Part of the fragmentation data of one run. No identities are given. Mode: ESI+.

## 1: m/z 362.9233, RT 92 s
strong (>30%): 158.9640
medium (5-30%): 118.0647 130.0637 146.0588 175.0345 188.0699 226.9514 236.0324
weak (<5%): 102.1275 111.0426 117.0570 130.0842 130.1591 144.0801 147.0637 156.0033 156.0801 163.0346 168.0804 173.1077 176.0378 185.0476 190.0844 195.0611 196.0435 197.9796 203.0498 203.1171 207.0640 228.9551 230.0857 237.0359 247.1119 266.1545 281.0986 332.1143

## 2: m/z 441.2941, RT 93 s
strong (>30%): 175.0342 441.2981
medium (5-30%): 158.0194 176.0361 312.0442
weak (<5%): 144.9871 150.0524 151.0867 153.0512 158.0466 159.0012 174.9753 175.0760 179.9984 180.0456 193.9912 198.0136 200.0660 202.0811 214.0544 218.0726 221.1241 229.1089 236.0306 236.0595 237.0306 289.0923 290.1032 294.0394 310.1133 311.1450 315.1574 323.0999 327.0778 332.0965 359.1218

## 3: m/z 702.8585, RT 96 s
strong (>30%): 175.0341
medium (5-30%): 176.0379 204.0605 327.0792 479.1252
weak (<5%): 131.0426 144.9856 193.0456 236.0343 305.1112 315.0818 316.9645 385.1290 395.0695 411.1166 423.1158 473.1096 479.1985 480.1284 480.1656 481.1276 500.2252 538.0997 540.1194 556.1315 572.0776 631.1741

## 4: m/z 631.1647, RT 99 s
strong (>30%): 175.0338
medium (5-30%): 176.0370 327.0782 479.1234
weak (<5%): 193.0450 328.0822 480.1266

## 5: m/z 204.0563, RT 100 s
strong (>30%): 97.9666 110.0954 115.0525 118.0649 127.0554 132.0806 133.0823 143.0715 146.0601 155.0614 156.0827 202.0766
medium (5-30%): 98.0877 105.0690 117.0573 117.0702 121.0740 123.0904 124.0741 126.0404 131.0683 137.1082 142.0713 144.0810 145.0897 146.0772 149.1084 158.0935 162.0857 163.1216 178.0562 178.0758 187.1196 189.0720 190.0759 201.0974

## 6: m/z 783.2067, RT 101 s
strong (>30%): 175.0340 479.1237
medium (5-30%): 176.0373 327.0785 480.1263
weak (<5%): 193.0437 328.0824 631.1677

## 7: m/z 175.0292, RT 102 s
strong (>30%): 95.0589 101.0016 110.0832 123.0910 128.0616 130.0664 149.1066 155.0595
medium (5-30%): 96.0644 97.0620 105.0436 105.0708 109.0759 110.0590 111.0842 112.0739 115.0261 115.0525 117.0571 118.0630 119.0584 124.0948 126.0452 131.0611 132.0438 132.0713 132.0852 136.0979 144.0782 147.0549 151.1224 154.1213 157.0763 161.1049 163.1157 171.0947

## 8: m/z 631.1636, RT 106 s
strong (>30%): 175.0340
medium (5-30%): 176.0371 327.0784 441.2989 479.1240
weak (<5%): 117.0243 128.0691 138.0565 149.0187 149.0717 163.0605 165.0614 193.0452 193.1349 212.0906 214.0542 224.9704 233.0914 245.9302 265.1176 298.1275 310.0919 316.9820 349.1475 370.1578 417.1192 423.1154 427.1242 443.3027 462.1283 475.1023 479.0434 480.1306 483.0004 487.1521 629.2197

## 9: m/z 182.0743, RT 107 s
strong (>30%): 95.0474 101.0011 109.0756 110.0576 121.0748 122.0819 133.0767 135.0904 136.0762 149.1065 153.1375
medium (5-30%): 95.0582 96.0425 96.0788 97.0738 106.0630 107.0413 108.0693 115.0510 118.0619 119.0478 119.0652 124.0716 131.0663 134.0577 134.0955 136.0969 137.0709 137.1061 146.9234 147.0927 150.1126 151.1221 165.1004 175.1733 178.1335

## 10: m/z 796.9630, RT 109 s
strong (>30%): 138.0540 170.0808 188.0916
medium (5-30%): 126.0538 128.0697 168.0654 189.0952 204.0863 218.0654 405.1519 421.1470 423.1595 566.2202 587.2232 587.7249 608.2294 609.2310 796.9649
weak (<5%): 139.0582 146.0801 171.0861 186.0750 200.0551 206.1000 219.0683 236.0760 361.1258 379.1343 387.1376 406.1508 422.1455 548.2029 549.2139 567.2221 588.2308 610.2324

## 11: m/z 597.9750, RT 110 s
strong (>30%): 138.0539 168.0648 170.0810 188.0912
medium (5-30%): 126.0536 128.0699 144.0647 146.0804 189.0960 204.0867 218.0654 405.1502 421.1446 423.1656 441.2956 566.2179 587.2253 597.9776
weak (<5%): 96.0423 139.0563 162.0779 171.0834 186.0748 190.0952 200.0555 206.1003 236.0746 305.1205 361.1245 379.1362 391.1737 398.1607 422.1512 448.1800 548.2092 567.2206

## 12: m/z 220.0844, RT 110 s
strong (>30%): 119.0475 123.0431 136.0755 191.0858
medium (5-30%): 95.0484 101.0222 102.0450 107.0483 108.0786 109.0743 118.0641 121.0751 130.0858 132.0803 135.0919 136.0988 146.0588 147.0449 147.0936 151.1229 152.0659 158.0587 158.0845 159.0433 160.0745 162.0913 165.0536 165.0685 177.1011 179.1167 189.0712 190.0797 192.0916 193.0970 193.1337 194.0990

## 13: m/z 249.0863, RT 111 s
strong (>30%): 100.0740 101.0215 102.0360 105.0324 114.0533 115.0529 120.0795 140.1061 150.0906 175.0328 188.1075 231.1491
medium (5-30%): 98.0598 99.0422 100.0367 101.0584 105.0684 110.0597 111.0676 117.0547 121.0878 128.0701 130.0648 135.0914 143.0486 146.0588 146.0958 147.0949 149.1062 158.0565 161.0251 164.1058 165.1031 175.1217 191.1154 232.1506

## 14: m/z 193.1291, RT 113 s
strong (>30%): 98.0587 104.0513 150.0906 164.1070
medium (5-30%): 102.0538 105.0681 108.0796 116.0484 117.0554 120.0803 122.0594 123.0907 130.0649 132.0797 133.0309 134.0591 134.0844 136.0750 136.1111 144.0439 144.0648 148.0744 148.1119 150.0566 151.1223 161.1074 162.0552 162.1151 165.1097 176.1066 191.0853
weak (<5%): 106.0637 118.0639 122.0963 151.0930 163.0859

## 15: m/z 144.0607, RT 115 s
strong (>30%): 98.0582 103.0529 117.0569 135.0894
medium (5-30%): 95.0576 97.9918 100.0202 102.9631 106.0643 107.0597 113.0417 114.0460 115.0439 116.0550 122.0412 123.0884 124.1015 128.0465 130.0656 131.0698 133.0723 134.0587 135.0399 138.8958 144.0640

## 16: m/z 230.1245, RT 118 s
strong (>30%): 155.0600 212.1179
medium (5-30%): 118.0643 130.0646 156.0664 157.0757 169.0761 183.0913 184.0881 213.1211
weak (<5%): 113.0699 115.0537 116.0696 117.0565 121.0751 123.0910 126.0898 128.0492 129.0693 140.0495 142.0641 143.0609 145.0753 154.0644 158.0809 163.1227 167.0609 168.0681 170.0814 171.0910 172.0989 181.0756 182.0827 185.1058 195.0917 211.1098

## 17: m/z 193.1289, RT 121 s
strong (>30%): 144.0443 150.0909 164.1068
medium (5-30%): 103.0521 105.0684 106.0635 108.0798 116.0487 120.0789 121.0862 122.0588 130.0643 132.0797 134.0582 134.0956 135.0916 136.0740 136.1108 145.0462 148.0753 148.1101 149.1057 151.0946 151.1227 162.0548 162.1158 163.0867 165.1102 176.1067 191.0850
weak (<5%): 98.0582 115.0532 117.0553 135.0668 144.0803 189.0692

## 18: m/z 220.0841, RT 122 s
strong (>30%): 130.0647 191.0852
medium (5-30%): 95.0587 103.0543 104.0499 110.0959 115.0528 117.0535 120.0789 121.0746 122.0834 131.0675 133.0767 134.0964 136.0757 139.0840 140.0509 143.0739 147.0923 148.0998 149.1078 150.1155 151.1219 152.1235 158.0599 161.1069 163.1220 165.0697 169.0750 189.0698 190.0770 192.0920 193.1325 201.1015 203.0806 205.1336

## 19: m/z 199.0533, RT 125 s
strong (>30%): 97.0770 98.0590 100.0747 101.1063 106.0649 108.0438 108.0656 110.0936 115.0527 121.0732 122.0865 123.0920 124.1120 134.0810 135.0911 136.0990 146.0819 147.0905 149.1084 150.1108 153.0659 155.0609 157.1037 159.0421 161.1083 162.1161 166.1129 169.1341 183.0934 197.1288
medium (5-30%): 142.0392 145.0747 154.0715 156.1019 162.0194 177.0324

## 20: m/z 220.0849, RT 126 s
strong (>30%): 130.0646 151.1214 191.0851
medium (5-30%): 100.0196 101.0236 103.0534 106.0649 110.0580 115.0515 118.0655 120.0787 121.0761 131.0706 134.0966 134.9555 139.0839 143.0725 147.0902 148.0973 149.0227 154.0634 154.0845 156.0791 158.0836 159.0412 163.1219 165.0708 172.0461 176.1178 189.0700 190.0787 192.0917 193.1342 201.1010 205.0961 205.1346

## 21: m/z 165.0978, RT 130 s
strong (>30%): 108.0674 121.0752 122.0823 144.0800
medium (5-30%): 95.0595 96.0418 106.0648 107.0605 109.0754 110.0589 115.0531 117.0586 117.0690 118.0642 120.0803 122.0446 122.0604 135.0909 136.1112 137.0706 137.1067 138.0544 143.0721 145.0837 149.0693 150.0770 155.0603
weak (<5%): 105.0710 120.0407 134.0589 142.0643 148.0774 148.1103 150.1145 151.0849 163.1229

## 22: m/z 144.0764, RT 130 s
strong (>30%): 115.0530 117.0568 144.0801
medium (5-30%): 97.0102 101.0528 102.0475 103.0538 104.0477 105.0414 108.0659 110.0579 116.0613 118.0650 119.0669 121.0746 127.0550 129.0502 134.0537 142.0652
weak (<5%): 96.9958 97.0907 100.0734 104.9287 106.0819 109.1077 121.0034 125.0374 128.0530 132.0655 133.0759 133.0997 142.0161

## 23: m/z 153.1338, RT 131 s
strong (>30%): 123.0908 124.0985
medium (5-30%): 97.0738 153.1375
weak (<5%): 96.0669 98.0139 103.0530 105.0422 106.0643 109.0756 110.0571 115.9408 116.9756 121.0758 122.0591 123.0603 128.0617 134.0966 135.0280 136.0750 137.0830 151.1233

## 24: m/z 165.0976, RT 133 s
strong (>30%): 108.0672 121.0752 122.0825 137.0715 143.0736 144.0788
medium (5-30%): 95.0343 95.0577 96.0437 103.0521 107.0584 109.0737 115.0530 116.0471 116.0623 117.0551 117.0680 118.9818 120.0788 122.0586 123.0887 134.0940 135.0904 136.1114 137.1051 138.0520 145.0816 149.0697 149.1058 150.0794 155.0608
weak (<5%): 102.0885 106.0639 109.0516 148.0757 162.0578

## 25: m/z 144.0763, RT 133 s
strong (>30%): 103.0523 115.0530 117.0571 144.0794
medium (5-30%): 95.0470 104.0519 105.0436 116.0518 118.0613 122.9650 126.0456 127.0534 128.0470 129.0576 142.0653
weak (<5%): 101.9894 106.0640 114.0465 122.0820 127.1706 128.0675 135.0926

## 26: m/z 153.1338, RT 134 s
strong (>30%): 123.0910
medium (5-30%): 97.0747 109.0751 124.0988
weak (<5%): 95.0503 95.0817 96.0678 96.0798 97.0516 98.0767 103.0516 104.0455 105.0547 105.0689 106.0635 107.0826 108.0398 109.0474 109.0625 110.0353 113.9637 117.0440 120.0782 122.0829 123.0638 125.1025 126.0417 126.1293 128.0675 134.0948 134.9925 136.0748 137.0861 149.1066 150.0890 151.0932

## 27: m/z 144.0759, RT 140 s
strong (>30%): 115.0532 116.0565 117.0566 117.0669
medium (5-30%): 103.0487 105.0404 118.0639 128.0509 129.0562 142.0645
weak (<5%): 96.0553 97.0725 101.0368 102.0455 102.9504 111.0110 112.0242 117.0124 117.8653 119.0762 119.9638 121.0749 126.0458 127.0530 128.0158 130.0379 130.0587 134.0580 141.0556

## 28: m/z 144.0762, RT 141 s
strong (>30%): 115.0538 117.0563 117.0690
medium (5-30%): 102.0460 103.0531 114.0377 116.0585 118.0609 126.0465 127.0511 128.0469 142.0655
weak (<5%): 95.0603 97.0376 100.0736 102.0600 104.0532 105.0437 107.0768 108.0295 116.0191 117.1511 117.8575 118.0036 119.0661 120.0778 121.0753 129.0456 131.0487 132.0686

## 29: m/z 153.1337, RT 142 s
strong (>30%): 123.0910 124.0982
medium (5-30%): 97.0749
weak (<5%): 96.0691 103.0521 104.0563 106.0674 109.0522 109.0749 110.0582 125.1011 128.0626 135.0793 137.0825 137.1074 138.1153 151.1244

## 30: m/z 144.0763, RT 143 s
strong (>30%): 115.0533 117.0568 144.0793
medium (5-30%): 102.0450 103.0533 116.0573 118.0695 127.0532 128.0473 129.0423 142.0662
weak (<5%): 95.0462 96.0561 100.1102 101.0213 101.0375 102.0109 104.0522 105.0442 113.0385 115.0777 117.9287 120.0820 121.0746 125.0692 126.0470 129.1078 131.0536 133.8982 134.0584 135.9291 141.0575

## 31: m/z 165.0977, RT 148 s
strong (>30%): 108.0676 121.0755 122.0827 137.0703
medium (5-30%): 95.0599 96.0430 105.0433 107.0590 109.0749 111.0533 120.0785 122.0469 135.0911 137.1067 144.0804 149.0697 150.0791
weak (<5%): 95.0361 103.0542 105.9418 106.0609 106.9801 110.0534 110.0927 115.0518 116.0590 117.0690 118.0714 119.0696 121.0380 123.0879 129.0553 133.0751 138.0739 147.0912 149.0458

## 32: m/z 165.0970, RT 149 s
strong (>30%): 121.0753 122.0831 137.0709 137.1064 150.0795
medium (5-30%): 95.0367 95.0466 95.0590 103.0529 107.0593 108.0669 108.0820 109.0404 109.0748 117.0698 121.0372 122.0475 122.0582 149.0709 149.1078
weak (<5%): 96.0438 98.0591 102.9652 106.0629 108.0195 110.0785 116.0476 123.0857 124.0371 133.0774 136.0756 136.1121 138.0719 138.1105 150.1140 151.0502

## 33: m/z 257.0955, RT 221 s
strong (>30%): 110.0597 110.0958 118.0644 120.0797 121.0724 123.0901 134.9548 143.0616 148.0741 148.0979 149.1078 160.0749 163.1236 167.1181 197.1094 208.0799 209.1272 214.1097 253.1002
medium (5-30%): 95.0585 100.0375 120.9405 123.0546 129.0719 130.0599 138.0886 139.0848 143.9551 152.0686 154.0457 156.0801 181.0989 183.0924 191.1187 236.1255 255.1165

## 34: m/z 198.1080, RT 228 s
strong (>30%): 96.0424 98.0599 105.0682 108.0801 110.0950 120.0806 121.0763 122.0951 136.1093 138.0900 140.0698 150.1300 151.1240
medium (5-30%): 95.0592 96.0794 100.0751 106.0649 107.0484 109.0746 111.0459 112.0751 117.0556 121.0880 123.0918 128.0607 134.0821 135.0943 148.0758 149.1060 150.0919 154.0731 155.0623 156.1001 169.1318 177.1036 180.1032

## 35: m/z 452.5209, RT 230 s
strong (>30%): 128.1060 174.1120 187.1078 452.5227
medium (5-30%): 132.1012 156.1017 175.1148 217.1559 229.1185 371.1761 390.8243 391.1573
weak (<5%): 104.0522 115.0855 128.0691 146.0818 188.1099 201.1238 231.1079 276.1346 281.1180 302.1365 366.2034 422.8430 423.1747 437.1859 437.5177 446.5169 446.8499 447.1857 447.5200 450.2462

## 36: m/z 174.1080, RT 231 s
strong (>30%): 128.1062 132.1012
medium (5-30%): 101.0604 104.0494 106.9985 107.0481 115.0539 117.0548 117.0688 118.0645 128.0492 129.0521 129.0669 129.1083 130.0660 132.0435 133.1050 155.0613
weak (<5%): 96.0792 97.0646 99.0413 105.0474 106.0634 107.0713 111.0420 111.0704 111.0888 114.0900 116.0615 130.0846 143.0730 149.1060 151.0891 158.0813 164.1409 172.1180

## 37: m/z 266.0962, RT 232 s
strong (>30%): 205.1336
medium (5-30%): 102.0365 104.0514 107.0482 110.0603 120.0800 121.0769 124.0964 128.0676 131.9737 132.0803 135.0913 136.0400 141.9703 146.0576 152.0702 161.1074 162.1153 163.0864 163.1203 166.0846 173.1070 175.1225 177.1009 191.0853 192.0918 197.0730 198.1147 199.1240 201.1001 205.0980 206.1355 208.1182 209.1118 220.0866 221.0928

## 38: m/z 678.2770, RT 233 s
strong (>30%): 347.1365 497.1346 566.5905 566.9265 567.5976 585.2377 678.2832
medium (5-30%): 128.1067 187.1095 219.1461 223.1413 235.0757 257.0976 274.0543 284.0614 300.0947 305.0302 310.1757 330.0083 358.1228 358.1532 362.1645 371.1750 393.1255 403.2242 407.6817 415.1352 467.1548 501.1428 502.1547 503.0090 508.2178 558.9773 567.2471 653.7670 675.2670

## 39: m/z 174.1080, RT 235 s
strong (>30%): 128.1064 132.1012
medium (5-30%): 97.0635 115.0524 117.0556 118.0634 124.0759 128.0487 129.0680 129.1105 130.0655 131.0608 132.0430 133.1062 158.0820
weak (<5%): 95.0472 95.0583 103.0533 104.0493 104.1028 107.0471 107.0597 107.0711 114.0894 115.0741 121.0745 122.0925 133.0754 134.1023 135.0893 145.0736 149.0156 149.0697 152.0970 163.0877 170.0086

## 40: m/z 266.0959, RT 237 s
strong (>30%): 99.0251 104.0517 113.9626 118.0636 120.0801 121.0734 131.9733 135.0909 136.0767 141.9700 152.0710 161.1077 163.0881 177.1039 191.0829 192.0914 205.0959 250.0984
medium (5-30%): 95.0861 103.0538 108.0433 128.1068 136.0375 137.0723 145.0759 149.1086 157.0723 174.1144 182.0265 186.0924 193.0991 197.0740 202.0874 219.1103 222.1101 223.1072

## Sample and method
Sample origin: Photorhabdus or Xenorhabdus
Instrument: impact
Preparation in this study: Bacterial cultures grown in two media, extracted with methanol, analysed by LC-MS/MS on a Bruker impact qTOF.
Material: bacterial culture extract
Method: Bruker impact qTOF LC-MS/MS
Extract: methanol
Dataset: PhotoXeno Thai screen
MassIVE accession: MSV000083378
